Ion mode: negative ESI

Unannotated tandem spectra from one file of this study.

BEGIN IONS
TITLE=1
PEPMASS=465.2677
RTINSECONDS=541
99.9259 11
100.9337 2
115.9208 5
116.9287 16
202.0788 4
465.2681 100
END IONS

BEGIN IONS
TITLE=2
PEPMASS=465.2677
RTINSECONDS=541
99.9258 11
116.9286 17
465.2677 100
END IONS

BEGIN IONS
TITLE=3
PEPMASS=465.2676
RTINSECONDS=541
99.9259 47
115.9208 27
116.9286 67
465.2678 100
END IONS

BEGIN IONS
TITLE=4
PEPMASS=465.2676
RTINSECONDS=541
99.9258 45
115.9208 29
116.9286 68
465.2676 100
END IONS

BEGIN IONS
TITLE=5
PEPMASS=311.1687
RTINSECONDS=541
311.1687 100
END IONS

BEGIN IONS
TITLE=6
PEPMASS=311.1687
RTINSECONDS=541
183.0123 54
311.1692 100
END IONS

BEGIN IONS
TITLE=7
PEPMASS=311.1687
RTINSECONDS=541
183.0121 47
311.1688 100
END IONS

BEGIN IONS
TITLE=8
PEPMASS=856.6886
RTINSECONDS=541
856.6887 100
END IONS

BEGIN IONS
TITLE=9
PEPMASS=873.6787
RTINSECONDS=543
97.0768 5
202.0788 7
873.6788 100
END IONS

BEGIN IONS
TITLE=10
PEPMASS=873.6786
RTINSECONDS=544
97.0769 5
202.0788 8
873.6793 100
END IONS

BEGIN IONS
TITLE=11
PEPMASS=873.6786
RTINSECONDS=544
873.6785 100
END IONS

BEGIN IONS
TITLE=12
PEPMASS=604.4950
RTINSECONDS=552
558.4893 100
604.4949 41
END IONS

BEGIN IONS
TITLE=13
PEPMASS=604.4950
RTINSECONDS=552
558.4890 100
604.4946 41
END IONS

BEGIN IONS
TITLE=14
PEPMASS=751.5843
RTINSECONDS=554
751.5844 100
END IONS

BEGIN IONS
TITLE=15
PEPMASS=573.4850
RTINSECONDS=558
61.9885 100
END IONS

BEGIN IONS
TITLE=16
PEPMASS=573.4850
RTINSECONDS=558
61.9885 100
END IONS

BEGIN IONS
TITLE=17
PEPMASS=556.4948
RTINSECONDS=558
510.4889 100
556.4944 48
END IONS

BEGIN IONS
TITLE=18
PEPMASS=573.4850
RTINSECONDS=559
61.9885 100
202.0788 4
END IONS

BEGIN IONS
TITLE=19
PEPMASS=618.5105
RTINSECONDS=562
572.5050 100
618.5108 40
END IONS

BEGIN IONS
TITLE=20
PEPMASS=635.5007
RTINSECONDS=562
202.0788 100
203.0823 18
END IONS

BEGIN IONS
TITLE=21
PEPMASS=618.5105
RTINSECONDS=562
572.5049 100
618.5107 42
END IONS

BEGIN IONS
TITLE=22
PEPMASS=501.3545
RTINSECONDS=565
89.0244 5
100.9337 8
115.9208 12
120.0316 6
126.9647 14
144.9235 8
145.9630 47
202.0788 100
203.0821 17
467.2833 10
END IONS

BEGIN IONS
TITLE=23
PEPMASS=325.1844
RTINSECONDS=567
80.0016 7
115.9207 13
120.0316 8
126.9646 15
144.9235 5
145.9630 47
202.0788 100
203.0821 17
216.0818 5
311.1687 5
END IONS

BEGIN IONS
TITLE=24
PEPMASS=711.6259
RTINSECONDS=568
202.0788 78
711.6277 100
END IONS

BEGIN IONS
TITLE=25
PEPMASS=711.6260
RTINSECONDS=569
711.6261 100
END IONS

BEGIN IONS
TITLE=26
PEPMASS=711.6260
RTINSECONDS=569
202.0788 100
711.6263 81
END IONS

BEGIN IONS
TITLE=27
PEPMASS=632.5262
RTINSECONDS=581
586.5201 100
632.5246 42
END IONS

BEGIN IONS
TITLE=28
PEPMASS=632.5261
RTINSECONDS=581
586.5206 100
632.5245 46
END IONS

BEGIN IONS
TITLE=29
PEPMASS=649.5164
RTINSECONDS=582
632.5262 100
633.5295 44
634.5327 10
649.5164 81
END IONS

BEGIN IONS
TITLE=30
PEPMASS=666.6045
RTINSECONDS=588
620.5990 100
666.6038 67
END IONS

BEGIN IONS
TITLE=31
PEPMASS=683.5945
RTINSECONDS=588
683.5946 100
END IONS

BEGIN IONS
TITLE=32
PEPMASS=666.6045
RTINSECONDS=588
666.6046 100
END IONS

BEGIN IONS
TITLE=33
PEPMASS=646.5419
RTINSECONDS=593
600.5369 100
646.5427 49
END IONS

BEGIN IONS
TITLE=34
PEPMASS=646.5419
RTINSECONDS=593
600.5371 100
END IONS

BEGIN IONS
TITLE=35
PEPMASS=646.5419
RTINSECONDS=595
600.5364 100
646.5420 42
END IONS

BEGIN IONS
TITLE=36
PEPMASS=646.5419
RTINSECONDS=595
600.5366 100
END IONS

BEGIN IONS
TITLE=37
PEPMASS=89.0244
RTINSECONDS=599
89.0244 100
END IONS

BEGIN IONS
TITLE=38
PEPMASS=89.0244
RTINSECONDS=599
43.0190 10
89.0245 100
END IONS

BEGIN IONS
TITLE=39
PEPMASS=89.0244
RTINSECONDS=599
43.0190 10
89.0246 100
END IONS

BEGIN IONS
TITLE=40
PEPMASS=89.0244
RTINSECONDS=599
43.0190 11
89.0245 100
END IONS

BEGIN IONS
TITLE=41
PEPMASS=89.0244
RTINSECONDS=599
43.0189 8
89.0244 100
END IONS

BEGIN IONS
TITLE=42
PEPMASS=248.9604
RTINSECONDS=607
80.0016 5
89.0244 11
112.9857 13
115.9207 7
120.0316 6
126.9647 7
145.9630 22
185.0067 6
202.0788 100
203.0821 17
END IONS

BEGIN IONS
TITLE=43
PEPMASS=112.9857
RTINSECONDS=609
41.9986 14
44.9983 100
112.9861 15
END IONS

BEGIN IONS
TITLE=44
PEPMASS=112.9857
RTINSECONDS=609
80.0016 29
89.0244 77
93.0207 12
98.9069 12
100.9336 40
101.9809 13
101.9833 20
104.0129 12
108.9356 18
112.9857 100
END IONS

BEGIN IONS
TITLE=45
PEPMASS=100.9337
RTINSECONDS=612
99.9257 63
100.9047 22
100.9258 37
100.9336 100
100.9458 25
END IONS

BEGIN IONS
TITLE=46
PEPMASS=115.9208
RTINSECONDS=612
99.9257 3
115.9208 100
END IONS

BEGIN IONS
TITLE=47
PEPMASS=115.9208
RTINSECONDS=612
99.9258 3
115.9208 100
END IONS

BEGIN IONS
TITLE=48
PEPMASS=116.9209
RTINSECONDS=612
89.0245 35
99.9258 29
116.9212 100
END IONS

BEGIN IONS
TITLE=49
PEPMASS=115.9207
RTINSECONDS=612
99.9258 23
115.9208 100
END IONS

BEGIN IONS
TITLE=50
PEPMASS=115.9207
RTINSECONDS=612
99.9258 27
115.9207 100
END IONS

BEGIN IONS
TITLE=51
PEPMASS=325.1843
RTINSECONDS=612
100.9336 32
112.9857 8
115.9208 50
116.9286 9
132.8679 10
134.8947 10
144.9235 31
145.9631 22
202.0788 100
203.0821 16
END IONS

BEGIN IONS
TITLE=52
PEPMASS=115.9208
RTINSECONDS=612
99.9259 4
115.9209 100
END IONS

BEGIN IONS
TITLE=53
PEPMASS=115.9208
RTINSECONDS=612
99.9258 3
115.9209 100
END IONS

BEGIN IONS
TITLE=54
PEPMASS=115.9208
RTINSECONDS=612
99.9258 4
115.9208 100
END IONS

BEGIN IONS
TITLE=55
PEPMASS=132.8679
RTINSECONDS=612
115.9208 42
132.8680 100
END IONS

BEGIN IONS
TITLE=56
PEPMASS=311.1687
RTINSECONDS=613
183.0121 47
311.1687 100
END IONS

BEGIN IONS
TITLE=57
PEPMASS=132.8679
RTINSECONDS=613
115.9208 60
132.8680 100
END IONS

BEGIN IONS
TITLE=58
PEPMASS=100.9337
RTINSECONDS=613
98.9392 5
100.9337 100
END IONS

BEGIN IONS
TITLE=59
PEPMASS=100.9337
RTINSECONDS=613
99.9258 74
100.9045 40
100.9259 40
100.9338 100
100.9462 46
END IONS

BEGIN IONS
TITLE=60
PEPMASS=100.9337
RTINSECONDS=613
99.9258 7
100.9337 100
END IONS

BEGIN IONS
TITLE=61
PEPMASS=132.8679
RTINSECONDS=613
100.9335 5
115.9208 89
132.8679 100
END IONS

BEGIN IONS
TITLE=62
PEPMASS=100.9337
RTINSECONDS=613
99.9258 100
100.9258 11
100.9337 24
END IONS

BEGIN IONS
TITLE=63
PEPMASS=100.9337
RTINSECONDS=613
57.9935 5
100.9336 100
END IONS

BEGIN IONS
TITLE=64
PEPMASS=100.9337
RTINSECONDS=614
99.9257 68
100.9047 25
100.9259 35
100.9337 100
100.9459 19
END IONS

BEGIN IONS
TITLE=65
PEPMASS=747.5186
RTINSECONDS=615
747.5185 100
END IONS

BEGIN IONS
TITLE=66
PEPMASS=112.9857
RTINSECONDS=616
41.9985 8
44.9982 100
112.9858 22
END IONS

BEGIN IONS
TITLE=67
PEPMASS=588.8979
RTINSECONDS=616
112.9857 100
248.9605 64
316.9480 71
END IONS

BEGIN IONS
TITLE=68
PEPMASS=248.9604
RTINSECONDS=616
112.9857 100
END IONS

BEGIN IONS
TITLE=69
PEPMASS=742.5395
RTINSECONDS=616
742.5395 100
END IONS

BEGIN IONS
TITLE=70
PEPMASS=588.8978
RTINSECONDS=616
112.9858 100
248.9606 43
END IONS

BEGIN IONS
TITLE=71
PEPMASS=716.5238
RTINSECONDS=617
100.9337 27
112.9857 39
115.9208 43
116.9286 13
144.9235 24
145.9630 24
202.0788 100
203.0821 16
316.9479 13
606.4144 27
END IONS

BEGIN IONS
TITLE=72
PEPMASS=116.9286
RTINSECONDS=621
73.0294 5
99.9258 21
116.9287 100
END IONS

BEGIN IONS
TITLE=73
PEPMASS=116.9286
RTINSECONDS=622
73.0295 5
89.0244 3
99.9258 3
116.9287 100
END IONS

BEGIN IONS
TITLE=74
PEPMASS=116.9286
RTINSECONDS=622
116.9286 100
END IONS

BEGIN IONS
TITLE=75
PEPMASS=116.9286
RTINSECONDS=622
73.0295 3
89.0245 3
99.9258 3
116.9288 100
END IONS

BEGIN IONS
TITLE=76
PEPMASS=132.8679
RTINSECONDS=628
132.8679 100
END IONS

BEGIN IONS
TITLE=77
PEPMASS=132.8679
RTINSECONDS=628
115.9207 63
132.8679 100
END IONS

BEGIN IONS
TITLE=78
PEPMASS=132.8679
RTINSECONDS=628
115.9207 28
132.8680 100
END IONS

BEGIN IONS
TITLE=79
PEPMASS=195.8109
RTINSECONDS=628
160.8422 50
195.8111 100
END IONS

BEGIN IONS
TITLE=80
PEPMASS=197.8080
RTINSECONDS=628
80.9652 3
153.9001 2
160.8420 14
162.8391 34
197.8080 100
END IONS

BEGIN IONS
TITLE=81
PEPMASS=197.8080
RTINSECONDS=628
61.9885 78
80.9653 56
197.8082 100
END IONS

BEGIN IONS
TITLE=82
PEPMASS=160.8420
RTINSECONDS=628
158.8467 7
160.8420 100
END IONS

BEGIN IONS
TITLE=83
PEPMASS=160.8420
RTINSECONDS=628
160.8423 100
161.0223 9
END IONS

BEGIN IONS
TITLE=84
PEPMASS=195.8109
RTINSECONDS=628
160.8421 49
195.8110 100
END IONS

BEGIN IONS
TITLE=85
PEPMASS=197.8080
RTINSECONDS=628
153.9002 2
160.8421 14
162.8391 35
197.8080 100
END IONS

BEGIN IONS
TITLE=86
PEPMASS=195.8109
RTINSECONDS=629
160.8423 100
195.8111 53
END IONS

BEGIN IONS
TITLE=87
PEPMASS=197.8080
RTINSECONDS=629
80.9653 8
160.8423 38
162.8394 100
197.8082 72
END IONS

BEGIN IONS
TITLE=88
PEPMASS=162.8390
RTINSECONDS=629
158.8467 6
160.8420 98
162.8391 100
END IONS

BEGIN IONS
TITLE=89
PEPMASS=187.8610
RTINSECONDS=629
185.8656 6
187.8610 100
END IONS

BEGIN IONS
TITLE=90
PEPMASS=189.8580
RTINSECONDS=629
61.9884 11
143.8654 100
161.8758 12
189.8582 51
END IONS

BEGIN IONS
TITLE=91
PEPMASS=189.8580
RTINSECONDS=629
143.8653 100
161.8758 29
189.8581 65
END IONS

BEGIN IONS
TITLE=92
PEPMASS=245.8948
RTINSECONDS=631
61.9885 79
245.8951 100
END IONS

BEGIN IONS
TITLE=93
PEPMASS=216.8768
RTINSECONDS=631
212.8845 5
214.8800 100
216.8768 28
END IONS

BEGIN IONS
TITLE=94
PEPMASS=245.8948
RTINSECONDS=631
61.9884 75
245.8946 100
END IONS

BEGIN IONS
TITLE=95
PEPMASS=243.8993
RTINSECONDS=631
61.9884 58
151.9140 1
197.9063 30
202.0788 13
203.0817 2
243.8993 100
END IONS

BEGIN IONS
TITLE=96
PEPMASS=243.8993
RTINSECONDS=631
61.9885 72
197.9065 33
243.8996 100
END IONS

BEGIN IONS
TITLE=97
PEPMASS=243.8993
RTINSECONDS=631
61.9884 67
197.9060 36
202.0788 10
243.8993 100
END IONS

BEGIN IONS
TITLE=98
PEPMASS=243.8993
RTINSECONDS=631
61.9884 78
197.9059 43
202.0788 13
243.8993 100
END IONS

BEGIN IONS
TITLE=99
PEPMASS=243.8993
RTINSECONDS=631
61.9884 76
197.9060 39
243.8993 100
END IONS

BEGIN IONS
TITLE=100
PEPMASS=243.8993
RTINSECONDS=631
61.9884 73
197.9059 39
243.8993 100
END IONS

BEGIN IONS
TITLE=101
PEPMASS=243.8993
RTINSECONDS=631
61.9884 76
197.9059 42
243.8994 100
END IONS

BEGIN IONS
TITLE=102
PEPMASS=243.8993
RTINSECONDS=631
61.9884 69
197.9060 41
243.8996 100
END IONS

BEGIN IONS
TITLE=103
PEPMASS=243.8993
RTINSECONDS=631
61.9884 67
151.9143 2
197.9062 33
202.0788 13
203.0816 2
243.8993 100
END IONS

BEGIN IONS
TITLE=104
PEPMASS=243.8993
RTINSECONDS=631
61.9884 71
197.9061 33
202.0788 7
243.8991 100
END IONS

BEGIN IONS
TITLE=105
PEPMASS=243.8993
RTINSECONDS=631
61.9885 66
197.9062 35
202.0788 11
243.8995 100
END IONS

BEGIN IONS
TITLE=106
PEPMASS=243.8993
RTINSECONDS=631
61.9884 77
197.9059 43
202.0788 17
243.8993 100
END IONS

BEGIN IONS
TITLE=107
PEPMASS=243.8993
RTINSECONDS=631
61.9884 72
197.9059 39
243.8992 100
END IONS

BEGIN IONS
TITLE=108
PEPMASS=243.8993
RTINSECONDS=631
61.9885 74
197.9062 40
243.8996 100
END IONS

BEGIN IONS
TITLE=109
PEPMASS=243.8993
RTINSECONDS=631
61.9884 72
197.9061 39
243.8995 100
END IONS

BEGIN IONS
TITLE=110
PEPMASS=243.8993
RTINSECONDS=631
61.9885 69
197.9061 41
243.8997 100
END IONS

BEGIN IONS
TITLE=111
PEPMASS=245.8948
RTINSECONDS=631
61.9885 100
245.8951 24
END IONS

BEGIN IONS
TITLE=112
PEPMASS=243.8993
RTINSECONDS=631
61.9884 100
103.9202 2
119.9237 3
151.9136 4
197.9064 17
202.0788 13
203.0816 2
243.8993 25
END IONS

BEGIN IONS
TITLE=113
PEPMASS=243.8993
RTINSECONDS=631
61.9884 100
197.9059 18
202.0788 9
243.8992 27
END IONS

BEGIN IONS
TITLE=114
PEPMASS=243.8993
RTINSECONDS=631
61.9884 100
197.9063 15
202.0788 5
243.8992 19
END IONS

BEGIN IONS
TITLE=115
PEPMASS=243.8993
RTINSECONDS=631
61.9884 100
197.9057 21
202.0788 9
243.8993 21
END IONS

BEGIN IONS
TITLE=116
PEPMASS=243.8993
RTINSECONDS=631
61.9884 100
197.9059 21
243.8995 24
END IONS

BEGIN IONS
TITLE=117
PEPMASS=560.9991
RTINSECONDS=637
279.9958 100
280.9928 13
560.9991 19
END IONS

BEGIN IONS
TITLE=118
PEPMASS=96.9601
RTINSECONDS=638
96.9385 1
96.9602 100
END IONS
